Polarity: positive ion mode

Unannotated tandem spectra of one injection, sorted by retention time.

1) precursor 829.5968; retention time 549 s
137.1077:82 247.8285:68 390.3109:82 391.3065:84 773.5443:76 825.5594:86 825.6502:98 826.6707:74 827.7020:76 829.6003:999

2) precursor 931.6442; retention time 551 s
334.8729:87 567.3940:87 734.5023:112 818.8989:96 916.1039:85 927.6104:180 928.6517:90 929.6091:164 929.6830:295 931.6392:999

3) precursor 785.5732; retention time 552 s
108.0896:57 166.1273:68 186.1241:105 206.1384:66 283.2648:67 284.8153:64 600.4086:57 783.0581:59 783.5367:143 785.5755:999

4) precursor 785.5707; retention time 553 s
157.1169:106 235.1625:69 395.2885:74 727.1491:95 782.1852:89 782.5448:78 783.5913:91 783.6213:104 783.7266:91 785.5734:999

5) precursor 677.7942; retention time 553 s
108.0848:523 115.0828:238 282.2805:238 305.8641:256 359.9375:250 409.2733:284 675.3837:295 675.4390:256 675.4799:284 677.7916:999

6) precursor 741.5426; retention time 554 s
101.0969:48 117.0851:65 244.1745:48 284.2738:63 368.3245:51 737.6274:107 738.9867:70 739.0280:60 739.3679:58 741.5442:999

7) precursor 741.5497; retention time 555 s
214.1581:69 233.1747:59 267.1653:59 323.0778:74 738.0039:87 738.1721:61 738.5189:79 739.0146:82 739.5315:199 741.5477:999

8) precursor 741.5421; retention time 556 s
123.0865:107 175.1332:192 186.1348:128 286.2149:120 485.2925:155 571.2997:104 739.5168:174 739.5776:131 739.8663:110 741.5529:999

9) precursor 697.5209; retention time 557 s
81.0331:78 175.1335:171 190.9033:128 264.2699:80 292.1989:87 508.3268:80 525.0140:76 695.4339:95 695.5302:128 697.5186:999

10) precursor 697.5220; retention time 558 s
117.0894:90 190.9000:135 259.8969:57 284.2680:73 301.2269:65 401.2375:58 518.8386:67 681.4825:69 695.4931:168 697.5258:999

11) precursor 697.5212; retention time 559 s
81.0306:50 108.0830:103 173.1060:68 190.9017:104 224.1739:61 233.1769:62 305.8677:53 358.8860:50 695.5134:105 697.5240:999

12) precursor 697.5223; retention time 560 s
99.0777:186 191.8989:88 244.1707:110 251.1863:132 441.3101:137 628.4189:95 629.4545:95 695.4561:105 695.5381:137 697.5231:999

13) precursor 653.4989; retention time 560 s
117.0894:118 130.0972:106 233.1017:90 243.0033:81 247.8215:81 281.8553:90 610.9127:79 651.4143:224 651.5131:120 653.4921:999

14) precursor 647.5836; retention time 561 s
154.0975:160 155.0964:137 161.1370:146 171.1233:266 244.1620:143 282.2689:146 409.3558:719 477.3915:137 645.4822:246 647.5868:999

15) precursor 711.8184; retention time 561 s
108.0890:158 273.1874:422 339.2920:154 467.3117:229 708.4532:273 709.4477:202 709.4955:224 709.5260:312 709.5704:220 711.8132:999

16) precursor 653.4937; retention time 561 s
190.9086:32 208.9195:41 235.1575:50 247.8323:38 427.7998:34 621.4153:35 649.4401:36 651.4225:76 651.5092:57 653.4976:999

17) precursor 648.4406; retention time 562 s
149.1377:75 154.0959:161 171.1241:153 178.1213:69 267.1781:118 383.2610:73 409.3552:204 645.4373:118 646.4969:84 648.4399:999

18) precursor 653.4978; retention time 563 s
137.1041:68 322.7173:47 650.4398:94 650.8143:45 650.9735:55 651.3970:45 651.4639:105 651.5010:88 651.5447:63 653.4952:999

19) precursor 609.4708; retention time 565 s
265.1066:59 279.0570:76 285.2027:93 374.9342:63 497.2594:78 514.7827:67 606.5914:162 607.3997:163 607.9230:89 609.4658:999

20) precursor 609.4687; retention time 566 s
83.0799:52 310.3217:53 433.2906:40 606.3038:43 606.5737:54 607.3795:101 607.4647:93 607.5056:82 607.5772:87 609.4670:999

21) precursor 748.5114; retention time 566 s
411.1826:86 745.4995:190 745.5694:116 745.8428:273 746.0330:118 746.1716:207 746.5026:202 746.5389:213 746.7170:88 748.5145:999

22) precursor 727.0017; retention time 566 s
283.2650:440 443.2602:262 685.4384:213 709.3994:232 723.4943:312 724.2370:222 724.5220:519 724.7528:326 724.8297:232 726.9993:999

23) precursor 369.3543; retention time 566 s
113.0700:632 130.0806:140 130.0958:190 131.0831:374 133.0993:167 149.1310:147 161.1263:147 175.1530:177 367.2100:314 369.3516:999

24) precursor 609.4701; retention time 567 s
137.0961:70 195.1501:74 590.5569:62 606.4389:89 606.5880:87 607.3889:153 607.4584:108 607.5974:170 607.9166:136 609.4675:999

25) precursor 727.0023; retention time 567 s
283.2638:626 469.2997:696 471.3335:444 583.3938:474 723.4721:454 723.5339:646 724.2456:716 724.5270:999 724.7579:474 725.4133:454

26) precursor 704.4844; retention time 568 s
117.0867:176 166.1278:195 263.8033:127 325.2155:143 554.8737:120 648.4360:208 702.0035:120 702.5020:172 702.5834:127 704.4886:999

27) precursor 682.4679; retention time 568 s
81.0319:63 131.0603:63 215.1525:68 273.1879:71 401.2380:122 668.7423:64 679.4911:112 680.5480:78 680.9517:85 682.4684:999

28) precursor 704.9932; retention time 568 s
190.8954:127 203.0547:134 233.1729:189 283.2654:148 375.3107:158 429.2879:124 701.9997:137 702.4863:185 702.9788:189 704.9908:999

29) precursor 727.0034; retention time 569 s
233.1796:229 419.2237:306 672.7883:300 685.4396:347 724.0051:241 724.2449:464 724.5054:576 725.0250:341 725.4570:400 727.0037:999

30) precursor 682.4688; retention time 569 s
260.9154:89 283.2639:124 307.2030:75 401.2399:112 402.2236:75 628.7514:70 679.5523:110 680.4991:188 680.9639:83 682.4711:999

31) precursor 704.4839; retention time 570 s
101.0989:316 117.0880:568 133.0840:421 207.1426:358 217.1318:463 327.0800:347 533.8638:316 605.4121:316 702.4992:999 702.5925:316

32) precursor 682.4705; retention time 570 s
117.0916:129 283.2598:209 285.1921:95 331.2354:116 679.4396:99 679.4807:102 679.5444:133 680.5471:104 680.9221:95 682.4664:999

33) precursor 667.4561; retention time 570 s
145.1287:250 214.1372:347 224.1689:278 248.1572:298 279.8236:264 283.2646:354 454.7304:305 481.2708:340 664.4663:611 667.4658:999

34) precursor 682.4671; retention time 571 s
109.0980:48 267.1714:47 283.2629:74 401.2292:82 467.3224:44 642.0186:43 679.4689:57 680.4595:43 680.5060:109 682.4690:999

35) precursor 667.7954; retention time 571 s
117.0910:271 186.1279:203 283.2641:338 291.2157:198 419.2580:350 438.2758:192 639.5135:220 658.5799:186 664.4595:271 667.7903:999

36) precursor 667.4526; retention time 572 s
87.0459:72 195.8303:89 271.1955:80 292.9554:85 645.1789:79 664.4172:89 664.4541:104 665.4553:133 665.5333:126 667.4517:999

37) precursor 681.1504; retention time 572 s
253.1174:400 324.2205:423 333.0784:588 532.8616:364 542.8659:364 646.4849:388 677.4686:999 677.5145:400 679.5320:388 679.5708:435

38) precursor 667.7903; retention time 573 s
101.0704:87 115.0727:92 302.2006:85 305.8742:87 395.3691:121 563.3807:87 624.4813:90 664.4463:126 665.4410:158 667.7859:999

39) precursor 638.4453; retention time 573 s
117.0904:273 263.0991:174 281.1414:226 283.2658:314 392.2607:209 563.2774:192 635.9086:180 635.9664:192 636.4938:343 638.4500:999

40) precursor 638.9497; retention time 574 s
108.0897:234 117.0885:297 246.1525:234 595.1794:234 635.4322:439 635.5089:389 636.4355:255 636.5098:276 637.4207:234 638.9500:999

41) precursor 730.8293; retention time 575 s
79.0630:122 99.0807:115 157.1054:131 429.8045:128 563.3604:178 621.4210:122 634.1003:128 727.5002:125 728.5740:131 730.8220:999

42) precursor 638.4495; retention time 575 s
131.0862:52 156.9557:67 265.1268:73 283.2658:229 361.1530:57 469.3521:59 570.3727:76 635.4253:90 635.5145:84 638.4454:999

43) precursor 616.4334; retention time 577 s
245.9354:492 247.9329:481 274.9334:355 289.9376:287 309.9500:302 475.9956:363 477.9909:252 540.0067:518 558.0172:323 616.4338:999

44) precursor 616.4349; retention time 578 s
212.9136:267 243.9386:309 245.9365:296 246.9206:191 267.9394:286 274.9329:284 289.9387:179 393.9691:177 540.0051:336 616.4297:999

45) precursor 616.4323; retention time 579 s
245.9367:267 246.9240:345 269.9359:249 287.9483:351 393.9644:295 413.9774:251 455.9897:324 540.0067:293 558.0103:259 616.4344:999

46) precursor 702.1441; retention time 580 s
190.9042:500 365.1353:257 389.2832:331 391.2506:367 640.4239:279 699.4025:301 699.4737:352 699.5654:448 700.5456:308 702.1414:999

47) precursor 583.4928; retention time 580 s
165.9828:119 171.0855:101 217.1061:88 380.2589:113 398.3894:94 580.3175:94 580.5039:189 581.2896:97 581.4572:135 583.4962:999

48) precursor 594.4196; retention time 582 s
225.0489:106 283.2685:212 308.1562:106 311.0101:90 311.2250:90 347.2769:120 411.4018:96 591.3765:110 591.4648:100 594.4203:999

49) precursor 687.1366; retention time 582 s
99.0775:162 137.1042:156 404.2554:118 683.4818:159 684.7981:138 685.3780:142 685.4481:356 685.5084:145 685.5665:249 687.1401:999

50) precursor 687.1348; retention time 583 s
159.1343:78 233.1747:164 329.2034:97 416.9360:83 683.5577:117 684.5408:90 684.7186:90 685.4466:266 685.5582:226 687.1367:999

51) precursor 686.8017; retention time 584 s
301.1705:149 315.2036:108 403.2409:161 561.4428:120 683.4743:120 683.5477:111 684.5584:117 684.9879:117 685.1356:111 686.8002:999

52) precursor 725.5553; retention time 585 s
368.3275:111 680.4583:111 685.4343:155 686.4214:111 721.1145:119 722.5746:125 723.2983:172 723.5725:122 724.0036:401 725.5494:999

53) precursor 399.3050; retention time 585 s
113.0670:52 114.0757:45 131.0980:54 149.1268:47 149.9897:58 378.0110:68 382.4040:42 387.0121:62 397.2888:154 399.3083:999

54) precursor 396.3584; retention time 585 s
113.0713:585 130.0973:560 145.1217:682 147.1174:999 220.1011:585 251.1379:634 260.2495:585 271.2287:682 329.9757:634 376.7793:853

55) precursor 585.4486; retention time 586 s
80.9462:80 190.9089:56 233.0002:50 275.1525:50 283.2567:60 475.9973:72 529.3790:87 558.0272:62 583.5045:107 585.4487:999

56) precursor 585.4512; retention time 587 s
204.0808:55 217.0995:46 283.2896:49 309.3433:46 419.1208:43 423.2674:40 530.3931:49 563.0217:40 582.9978:40 585.4448:999

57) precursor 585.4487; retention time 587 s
151.1462:39 174.1170:46 252.0639:38 304.9791:33 339.1080:46 489.6611:32 518.3422:47 530.3845:50 546.3849:36 585.4514:999

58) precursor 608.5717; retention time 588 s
282.2817:999 283.2798:232 352.3375:235 370.3430:156 417.3137:104 580.5800:119 590.5511:147 605.4217:125 606.5756:147 608.5755:449

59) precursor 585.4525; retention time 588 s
123.0396:48 175.0637:52 192.9021:40 217.0725:52 283.2586:43 317.0604:46 411.3522:40 496.8222:40 583.8935:70 585.4508:999

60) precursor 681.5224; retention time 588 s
175.1328:270 247.8342:283 380.2592:120 396.3749:163 438.7914:172 545.8681:203 563.3756:117 583.8890:129 677.7965:157 681.5226:999
